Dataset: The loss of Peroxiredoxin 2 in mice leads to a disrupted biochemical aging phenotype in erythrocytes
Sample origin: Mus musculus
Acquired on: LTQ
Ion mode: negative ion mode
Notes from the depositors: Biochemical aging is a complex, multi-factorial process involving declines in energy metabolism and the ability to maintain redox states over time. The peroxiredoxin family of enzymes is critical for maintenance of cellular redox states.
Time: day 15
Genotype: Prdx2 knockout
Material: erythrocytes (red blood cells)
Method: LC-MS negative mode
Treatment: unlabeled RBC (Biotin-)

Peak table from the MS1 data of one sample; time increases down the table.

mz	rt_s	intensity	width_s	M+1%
518.6	260	1.3e3	14	-
332.4	260	1.8e3	8	-
412.7	260	1.6e3	10	-
335.6	260	1.6e3	4	-
308.8	261	2.3e3	5	-
350.8	261	2.1e3	5	-
659.6	261	1.6e3	1	-
366.4	261	1.5e3	5	-
442.7	261	1.5e3	4	-
480.7	261	1.4e3	9	-
452.5	261	1.3e3	3	-
261.2	261	6.3e3	2	-
329.2	261	4.3e3	14	-
423.6	261	2.4e3	3	-
944.2	261	2.2e3	3	-
580.3	261	2.2e3	3	-
503.9	261	1.6e3	5	-
344.9	261	1.5e3	5	-
328.1	261	1.5e3	4	-
490.9	261	1.4e3	4	-
655.6	261	1.3e3	5	-
247.1	261	1.8e3	7	-
446.3	261	1.8e3	3	-
534.3	262	5.4e3	2	42
248.1	262	3.0e3	2	-
617.4	262	2.8e3	3	-
363.2	262	2.4e3	15	-
235.1	262	2.1e3	12	-
350.5	262	1.9e3	4	-
342.6	262	1.8e3	8	-
326.2	262	1.7e3	6	-
276.4	262	1.4e3	3	-
529.5	262	1.3e3	5	-
618.1	262	5.8e3	4	54
259.0	262	4.5e3	4	-
274.5	262	4.4e3	2	-
399.3	262	2.8e3	5	-
331.2	262	2.2e3	2	-
416.8	262	2.0e3	6	-
287.0	262	1.9e3	6	-
